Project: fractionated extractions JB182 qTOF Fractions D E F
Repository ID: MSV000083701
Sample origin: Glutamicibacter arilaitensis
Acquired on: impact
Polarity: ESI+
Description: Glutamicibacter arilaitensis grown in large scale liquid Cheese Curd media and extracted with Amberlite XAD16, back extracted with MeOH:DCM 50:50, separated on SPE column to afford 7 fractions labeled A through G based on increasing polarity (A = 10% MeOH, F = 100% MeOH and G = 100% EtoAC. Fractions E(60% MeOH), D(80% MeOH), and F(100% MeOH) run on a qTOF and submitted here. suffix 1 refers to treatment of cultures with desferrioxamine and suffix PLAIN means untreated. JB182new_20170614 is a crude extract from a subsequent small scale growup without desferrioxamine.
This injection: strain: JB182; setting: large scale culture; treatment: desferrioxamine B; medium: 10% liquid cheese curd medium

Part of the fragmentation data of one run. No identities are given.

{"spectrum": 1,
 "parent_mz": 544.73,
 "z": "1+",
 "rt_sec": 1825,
 "MZ": [283.27, 299.25, 300.19, 327.31, 355.32, 356.09, 383.33, 411.28, 412.35],
 "I": [3, 21, 3, 27, 8, 3, 13, 100, 5]}

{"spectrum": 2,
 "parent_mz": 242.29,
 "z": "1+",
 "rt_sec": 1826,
 "MZ": [203.02, 205.07, 206.02, 209.85, 216.15, 223.00, 224.25, 228.82],
 "I": [8, 32, 7, 4, 25, 100, 17, 9]}

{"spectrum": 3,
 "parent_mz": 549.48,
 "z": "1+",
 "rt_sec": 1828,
 "MZ": [298.90, 301.14, 321.07, 367.20, 382.86, 411.10, 433.02, 434.12],
 "I": [5, 24, 41, 100, 55, 55, 52, 56]}

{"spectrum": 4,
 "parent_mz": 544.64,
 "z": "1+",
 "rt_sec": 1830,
 "MZ": [299.21, 300.30, 327.21, 355.26, 383.34, 411.35, 412.35, 513.34],
 "I": [35, 8, 25, 21, 40, 100, 50, 2]}

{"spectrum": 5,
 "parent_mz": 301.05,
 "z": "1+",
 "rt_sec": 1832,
 "MZ": [202.17, 204.11, 211.05, 214.93, 232.22, 235.96, 238.32, 239.14, 240.21, 241.33, 242.07, 245.15, 245.48, 245.95, 253.22, 255.22, 258.14, 259.86, 263.06, 266.02, 269.18, 272.15, 283.05, 284.00, 298.86, 301.15],
 "I": [12, 97, 12, 6, 9, 20, 4, 19, 100, 5, 6, 36, 14, 22, 5, 4, 6, 15, 10, 18, 18, 16, 10, 20, 3, 12]}

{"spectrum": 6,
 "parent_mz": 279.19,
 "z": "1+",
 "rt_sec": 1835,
 "MZ": [201.00, 203.93, 219.03, 234.29, 259.07, 261.06, 262.46],
 "I": [14, 3, 100, 3, 16, 4, 6]}

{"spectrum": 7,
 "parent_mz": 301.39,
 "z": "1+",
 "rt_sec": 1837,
 "MZ": [201.24, 202.15, 204.11, 205.10, 210.99, 213.12, 226.94, 229.22, 229.87, 232.08, 240.22, 240.55, 241.13, 242.07, 253.16, 255.15, 257.15, 258.27, 263.04, 264.16, 268.12, 268.93, 271.00, 271.94, 280.99, 283.20, 283.95, 301.04],
 "I": [2, 39, 100, 4, 25, 12, 2, 7, 19, 8, 100, 16, 34, 26, 49, 3, 14, 27, 7, 9, 17, 3, 3, 3, 45, 2, 5, 2]}

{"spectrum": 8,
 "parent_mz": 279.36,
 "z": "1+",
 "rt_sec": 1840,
 "MZ": [201.03, 217.27, 219.00, 220.04, 229.15, 242.57, 245.22, 262.28],
 "I": [39, 7, 100, 17, 3, 5, 2, 2]}

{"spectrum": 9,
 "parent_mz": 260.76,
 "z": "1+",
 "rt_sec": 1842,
 "MZ": [200.12, 201.02, 205.15, 216.32, 217.12, 218.20, 219.95, 223.25, 225.80, 227.08, 228.17, 237.10, 240.14, 240.99, 242.63, 243.11, 244.04],
 "I": [73, 65, 43, 17, 46, 4, 52, 18, 6, 100, 40, 9, 52, 91, 36, 21, 64]}

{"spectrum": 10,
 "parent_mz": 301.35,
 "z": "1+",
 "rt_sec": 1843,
 "MZ": [202.01, 204.04, 217.14, 218.82, 225.16, 229.99, 231.04, 240.20, 241.22, 242.09, 243.12, 254.15, 255.15, 256.22, 260.34, 265.16, 266.26, 268.22, 269.24, 270.02, 271.22, 272.33, 281.26, 282.86, 301.01],
 "I": [9, 53, 2, 7, 5, 8, 8, 100, 26, 5, 11, 3, 9, 3, 2, 10, 5, 2, 4, 4, 9, 3, 5, 5, 3]}

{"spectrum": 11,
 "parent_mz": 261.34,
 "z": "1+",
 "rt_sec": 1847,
 "MZ": [203.13, 204.18, 205.11, 213.22, 215.10, 216.92, 222.82, 224.16, 231.05, 232.04, 240.17, 241.18, 242.01, 242.80, 243.95, 258.10],
 "I": [45, 29, 100, 9, 2, 7, 12, 12, 8, 8, 19, 71, 5, 2, 7, 2]}

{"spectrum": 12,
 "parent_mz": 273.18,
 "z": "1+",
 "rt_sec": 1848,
 "MZ": [202.23, 205.00, 210.04, 213.87, 215.12, 216.97, 226.16, 226.93, 229.06, 232.05, 234.36, 235.20, 236.12, 240.24, 242.09, 242.51, 252.22, 253.11, 254.19, 255.34, 256.23],
 "I": [14, 3, 11, 30, 18, 19, 14, 6, 27, 3, 17, 18, 15, 21, 34, 5, 6, 13, 30, 100, 17]}

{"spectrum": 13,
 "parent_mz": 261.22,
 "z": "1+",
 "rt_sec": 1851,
 "MZ": [203.07, 204.94, 214.05, 214.98, 218.25, 230.20, 231.01, 240.19, 240.98, 241.41, 243.00, 244.22],
 "I": [100, 7, 15, 43, 5, 3, 5, 89, 50, 8, 4, 11]}

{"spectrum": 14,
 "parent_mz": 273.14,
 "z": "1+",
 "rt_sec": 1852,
 "MZ": [201.02, 202.00, 202.75, 204.37, 210.92, 212.23, 213.95, 215.09, 225.12, 227.20, 227.90, 230.92, 235.04, 237.52, 239.02, 239.90, 241.12, 241.97, 243.13, 253.22, 254.16, 255.18],
 "I": [9, 4, 11, 31, 27, 15, 5, 18, 16, 14, 6, 14, 15, 38, 100, 53, 13, 24, 72, 17, 96, 71]}

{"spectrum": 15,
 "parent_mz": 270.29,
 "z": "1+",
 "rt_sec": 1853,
 "MZ": [209.12, 210.04, 219.24, 225.00, 237.00, 237.98, 242.44, 250.12, 251.11, 252.19],
 "I": [60, 10, 2, 2, 100, 28, 4, 21, 77, 8]}

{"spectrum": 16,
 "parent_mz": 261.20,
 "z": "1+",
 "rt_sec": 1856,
 "MZ": [204.15, 206.12, 208.22, 217.05, 219.13, 222.82, 224.94, 226.12, 229.06, 231.04, 232.97, 240.36, 241.13, 243.45, 258.50],
 "I": [24, 20, 13, 12, 17, 82, 9, 20, 21, 7, 47, 10, 100, 50, 4]}

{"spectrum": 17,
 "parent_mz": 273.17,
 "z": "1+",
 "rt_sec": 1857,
 "MZ": [200.25, 202.06, 204.29, 212.00, 214.15, 225.12, 227.09, 232.16, 240.14, 241.17, 242.14, 243.92, 251.94, 253.05, 255.01, 256.23, 259.22],
 "I": [4, 5, 3, 2, 2, 19, 2, 7, 100, 29, 9, 6, 3, 7, 30, 10, 5]}

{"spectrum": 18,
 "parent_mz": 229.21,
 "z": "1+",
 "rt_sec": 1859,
 "MZ": [201.02, 209.16, 210.07, 211.09, 212.20, 214.02],
 "I": [13, 78, 100, 60, 97, 10]}

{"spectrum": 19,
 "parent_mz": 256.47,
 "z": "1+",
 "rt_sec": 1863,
 "MZ": [200.10, 208.93, 212.43, 213.05, 214.90, 217.05, 219.25, 220.12, 221.16, 222.97, 228.05, 237.13, 238.36, 240.19],
 "I": [32, 55, 62, 78, 5, 18, 97, 12, 35, 27, 30, 100, 16, 26]}

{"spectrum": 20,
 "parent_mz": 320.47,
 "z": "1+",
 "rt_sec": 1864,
 "MZ": [202.07, 206.16, 207.06, 217.02, 218.34, 219.42, 219.80, 221.86, 222.90, 235.02, 236.15, 237.10, 241.30, 247.86, 256.10, 261.13, 262.15, 264.16, 274.05, 282.43, 287.22, 300.09, 301.09, 301.53, 302.05, 302.94, 303.80, 304.13],
 "I": [52, 35, 12, 21, 31, 30, 16, 54, 4, 16, 19, 5, 8, 28, 4, 57, 16, 100, 28, 41, 14, 21, 47, 6, 6, 88, 35, 5]}

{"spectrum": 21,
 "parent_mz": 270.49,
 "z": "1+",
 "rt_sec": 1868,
 "MZ": [201.09, 206.30, 208.02, 209.14, 210.06, 212.01, 217.16, 227.02, 228.96, 237.07, 238.12, 239.12, 251.09, 252.11, 252.35, 253.19],
 "I": [4, 3, 5, 11, 3, 9, 4, 2, 4, 100, 10, 2, 17, 9, 3, 6]}

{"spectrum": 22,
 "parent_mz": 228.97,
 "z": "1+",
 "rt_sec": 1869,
 "MZ": [200.82, 209.12, 210.04, 210.94, 212.13, 212.71],
 "I": [56, 100, 50, 34, 42, 5]}

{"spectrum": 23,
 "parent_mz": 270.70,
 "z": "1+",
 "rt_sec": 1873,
 "MZ": [204.00, 209.19, 209.93, 225.05, 226.05, 233.14, 233.89, 237.04, 238.09, 240.17, 242.14, 243.12, 244.04, 251.05, 251.38, 252.14, 254.04, 254.52],
 "I": [3, 27, 14, 19, 9, 30, 4, 100, 25, 33, 3, 26, 3, 28, 7, 11, 26, 5]}

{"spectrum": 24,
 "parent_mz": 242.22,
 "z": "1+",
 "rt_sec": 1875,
 "MZ": [202.05, 204.89, 205.27, 211.12, 212.12, 213.02, 222.20, 223.03, 223.98, 224.84, 226.22],
 "I": [6, 40, 17, 15, 8, 8, 13, 100, 18, 4, 6]}

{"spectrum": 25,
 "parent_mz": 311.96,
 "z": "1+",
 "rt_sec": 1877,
 "MZ": [200.06, 209.14, 212.03, 215.24, 219.05, 223.11, 229.12, 237.29, 253.10, 254.02, 254.96, 256.11, 257.02, 263.25, 266.07, 267.02, 275.08, 276.44, 278.15, 289.49, 293.26, 294.14, 295.52],
 "I": [12, 6, 4, 20, 3, 10, 6, 20, 12, 7, 3, 43, 6, 5, 4, 4, 46, 8, 7, 5, 100, 9, 3]}

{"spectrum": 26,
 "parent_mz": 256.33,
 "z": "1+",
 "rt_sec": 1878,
 "MZ": [203.22, 211.04, 211.86, 214.14, 214.97, 218.87, 219.42, 220.22, 226.12, 237.08, 238.14, 240.21],
 "I": [19, 11, 8, 4, 16, 4, 16, 4, 4, 100, 7, 7]}

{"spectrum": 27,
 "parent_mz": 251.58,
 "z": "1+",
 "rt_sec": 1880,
 "MZ": [202.94, 206.24, 206.99, 207.97, 209.07, 209.94, 211.12, 215.07, 216.22, 218.72, 220.93, 223.94, 232.16, 233.11, 234.19, 235.00, 236.02],
 "I": [5, 18, 40, 24, 10, 8, 23, 46, 11, 11, 72, 39, 37, 100, 25, 3, 19]}

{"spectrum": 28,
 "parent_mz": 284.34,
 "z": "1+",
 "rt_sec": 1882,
 "MZ": [200.24, 207.22, 208.92, 213.14, 214.32, 219.02, 220.13, 223.22, 225.12, 226.15, 229.04, 237.14, 238.33, 240.10, 244.02, 247.15, 248.15, 248.93, 253.00, 260.04, 264.23, 264.45, 265.14, 265.97, 267.21],
 "I": [4, 26, 60, 13, 9, 8, 25, 13, 10, 16, 5, 12, 6, 43, 11, 77, 51, 43, 4, 5, 32, 12, 100, 22, 27]}

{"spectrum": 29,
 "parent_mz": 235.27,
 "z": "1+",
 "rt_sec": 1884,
 "MZ": [215.08, 217.95, 218.90, 221.00, 232.98],
 "I": [100, 71, 27, 85, 70]}

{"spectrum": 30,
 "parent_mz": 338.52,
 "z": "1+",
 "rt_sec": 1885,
 "MZ": [205.28, 207.27, 212.08, 219.22, 226.24, 233.26, 235.28, 254.00, 263.24, 265.24, 268.29, 275.19, 283.26, 301.14, 303.29, 304.23, 304.69, 309.14, 319.23, 320.35, 321.28, 322.29, 334.96],
 "I": [3, 3, 5, 8, 8, 3, 3, 4, 2, 5, 9, 4, 2, 8, 81, 12, 3, 3, 14, 2, 100, 7, 4]}

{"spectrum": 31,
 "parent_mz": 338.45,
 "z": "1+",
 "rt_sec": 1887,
 "MZ": [205.16, 207.15, 208.15, 209.24, 219.18, 226.19, 233.24, 237.23, 240.24, 247.28, 253.99, 265.26, 269.16, 279.36, 282.19, 302.21, 303.32, 304.21, 319.26, 321.29, 322.32],
 "I": [4, 11, 5, 7, 9, 6, 7, 2, 4, 3, 3, 2, 4, 2, 10, 4, 71, 14, 12, 100, 11]}

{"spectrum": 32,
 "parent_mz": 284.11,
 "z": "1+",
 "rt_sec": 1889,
 "MZ": [209.15, 210.00, 210.90, 214.95, 220.04, 223.04, 224.00, 225.16, 226.30, 229.25, 236.05, 238.24, 239.00, 240.18, 241.00, 246.45, 247.23, 252.06, 254.25, 255.08, 264.17, 265.09, 265.60, 266.32, 269.24],
 "I": [2, 3, 3, 5, 5, 3, 2, 2, 2, 19, 5, 9, 8, 29, 3, 5, 84, 18, 6, 16, 13, 100, 3, 5, 2]}

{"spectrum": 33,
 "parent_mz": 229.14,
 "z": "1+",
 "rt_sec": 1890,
 "MZ": [200.05, 209.19, 209.96, 211.00, 211.95, 227.05, 229.00],
 "I": [11, 15, 52, 100, 20, 11, 8]}

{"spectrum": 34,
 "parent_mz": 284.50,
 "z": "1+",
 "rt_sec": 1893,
 "MZ": [200.25, 201.98, 205.03, 209.22, 210.22, 216.03, 220.02, 224.22, 228.95, 236.12, 237.14, 239.03, 240.12, 241.43, 246.24, 247.18, 248.15, 250.39, 251.32, 254.14, 256.09, 262.92, 263.94, 265.18, 266.06, 267.32],
 "I": [3, 11, 4, 8, 11, 3, 7, 7, 4, 9, 2, 15, 16, 3, 20, 100, 6, 6, 4, 4, 19, 12, 2, 55, 30, 5]}

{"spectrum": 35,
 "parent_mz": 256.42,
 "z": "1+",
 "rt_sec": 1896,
 "MZ": [200.11, 201.32, 208.03, 212.20, 213.05, 214.25, 215.10, 219.40, 224.96, 227.00, 228.16, 236.02, 237.21, 239.17, 240.30, 253.98],
 "I": [21, 50, 8, 5, 13, 85, 5, 4, 30, 3, 15, 26, 100, 25, 5, 44]}

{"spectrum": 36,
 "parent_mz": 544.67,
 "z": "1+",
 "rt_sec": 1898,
 "MZ": [270.55, 271.19, 353.05, 411.34, 412.22],
 "I": [4, 53, 4, 100, 42]}

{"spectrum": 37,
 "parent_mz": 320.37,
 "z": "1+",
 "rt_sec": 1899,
 "MZ": [201.90, 215.25, 219.05, 230.30, 230.96, 233.15, 245.22, 247.90, 258.00, 263.44, 271.20, 274.24, 275.02, 276.20, 279.05, 291.12, 300.23, 301.04, 302.24, 303.22],
 "I": [55, 9, 19, 2, 6, 4, 6, 3, 3, 6, 2, 13, 12, 2, 6, 11, 7, 10, 5, 100]}

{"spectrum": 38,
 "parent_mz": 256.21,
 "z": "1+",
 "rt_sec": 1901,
 "MZ": [200.14, 213.12, 214.24, 215.00, 216.62, 219.09, 224.02, 225.10, 226.04, 227.06, 228.12, 237.12, 238.11],
 "I": [15, 37, 13, 7, 27, 100, 17, 4, 6, 8, 8, 28, 18]}

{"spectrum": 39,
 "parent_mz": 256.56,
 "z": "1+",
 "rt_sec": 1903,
 "MZ": [200.75, 206.14, 209.90, 211.96, 214.13, 216.03, 219.18, 224.12, 226.95, 227.94, 229.22, 230.02, 237.14, 238.80],
 "I": [8, 6, 6, 29, 14, 29, 100, 17, 22, 49, 13, 17, 55, 10]}

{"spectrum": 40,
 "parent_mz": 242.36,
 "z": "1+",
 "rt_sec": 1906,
 "MZ": [201.84, 203.94, 205.06, 209.15, 212.25, 213.10, 214.15, 222.12, 223.10, 224.32, 225.08, 226.02],
 "I": [7, 46, 62, 48, 39, 5, 40, 13, 100, 15, 55, 20]}

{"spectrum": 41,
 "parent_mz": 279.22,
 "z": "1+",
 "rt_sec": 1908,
 "MZ": [201.03, 201.93, 203.06, 218.99, 220.87, 235.16, 236.92, 261.12, 261.93],
 "I": [58, 3, 4, 100, 4, 4, 3, 9, 11]}

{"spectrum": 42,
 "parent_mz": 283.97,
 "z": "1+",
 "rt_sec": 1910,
 "MZ": [200.22, 204.04, 209.02, 219.11, 224.13, 226.98, 229.06, 237.17, 239.03, 240.14, 247.31, 252.12, 252.82, 263.14, 265.18],
 "I": [5, 3, 4, 23, 30, 5, 3, 6, 2, 7, 18, 9, 6, 7, 100]}

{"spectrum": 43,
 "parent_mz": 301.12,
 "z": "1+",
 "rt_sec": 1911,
 "MZ": [200.04, 202.04, 204.20, 212.02, 213.12, 229.22, 230.25, 232.22, 237.22, 239.19, 240.15, 241.22, 242.93, 245.06, 247.35, 254.15, 255.31, 268.49, 270.02, 280.98, 282.24, 283.12, 289.15, 300.91],
 "I": [6, 9, 100, 3, 4, 3, 7, 4, 9, 20, 20, 6, 5, 6, 3, 14, 12, 10, 3, 7, 4, 7, 7, 7]}

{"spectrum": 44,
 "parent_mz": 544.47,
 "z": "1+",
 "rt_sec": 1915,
 "MZ": [270.80, 271.29, 272.10, 298.86, 300.22, 327.52, 339.33, 410.42, 411.30, 411.53, 412.38, 439.30, 462.95],
 "I": [4, 10, 3, 14, 8, 9, 31, 7, 100, 6, 49, 30, 4]}

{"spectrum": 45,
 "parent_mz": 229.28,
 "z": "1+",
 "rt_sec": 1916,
 "MZ": [200.20, 209.02, 210.09, 211.03, 212.11, 213.40],
 "I": [2, 66, 71, 56, 100, 3]}

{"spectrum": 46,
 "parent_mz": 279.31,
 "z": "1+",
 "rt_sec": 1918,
 "MZ": [200.97, 202.92, 218.97, 220.03, 222.65, 234.02, 236.13, 258.13, 259.07, 260.03, 261.14, 262.34],
 "I": [21, 2, 100, 11, 3, 4, 3, 4, 7, 4, 7, 10]}

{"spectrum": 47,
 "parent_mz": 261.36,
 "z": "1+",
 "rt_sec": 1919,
 "MZ": [203.03, 213.95, 214.87, 216.00, 217.08, 217.84, 229.95, 240.44, 241.11, 242.00, 243.10, 244.12],
 "I": [29, 5, 13, 5, 63, 10, 13, 62, 100, 4, 95, 38]}

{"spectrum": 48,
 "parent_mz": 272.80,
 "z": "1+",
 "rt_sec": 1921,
 "MZ": [203.22, 203.94, 210.92, 212.14, 213.02, 214.24, 215.04, 218.26, 225.04, 236.32, 237.00, 238.20, 239.14, 240.15, 241.05, 242.12, 243.26, 244.12, 245.22, 252.21, 252.90, 254.35, 255.13, 256.02],
 "I": [20, 11, 18, 16, 18, 11, 23, 63, 11, 35, 11, 5, 16, 27, 26, 18, 74, 20, 100, 5, 7, 9, 20, 11]}

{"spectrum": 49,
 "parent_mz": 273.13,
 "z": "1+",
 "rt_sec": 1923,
 "MZ": [202.09, 203.14, 204.10, 212.20, 212.85, 214.16, 214.99, 216.05, 224.06, 227.11, 228.19, 229.12, 237.00, 239.02, 240.11, 246.14, 250.96, 253.25, 254.19, 255.17, 256.03, 257.20, 271.17],
 "I": [29, 8, 4, 4, 4, 17, 7, 7, 24, 18, 30, 9, 15, 42, 27, 4, 14, 58, 88, 100, 10, 3, 10]}

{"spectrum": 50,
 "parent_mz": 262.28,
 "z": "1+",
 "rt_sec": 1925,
 "MZ": [200.42, 203.10, 214.88, 220.32, 230.13, 230.95, 241.92, 243.25, 244.31, 245.20, 250.80],
 "I": [47, 5, 36, 12, 64, 9, 77, 94, 100, 34, 3]}

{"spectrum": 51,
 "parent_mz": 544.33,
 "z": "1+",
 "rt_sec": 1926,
 "MZ": [223.02, 243.12, 254.22, 270.91, 272.24, 281.22, 299.17, 300.12, 300.39, 327.15, 339.42, 355.11, 356.10, 371.04, 411.25, 412.26, 438.67, 439.40, 439.79, 440.39, 507.29, 524.42],
 "I": [4, 7, 6, 25, 4, 6, 100, 33, 7, 32, 20, 17, 2, 4, 83, 69, 19, 57, 11, 15, 19, 4]}
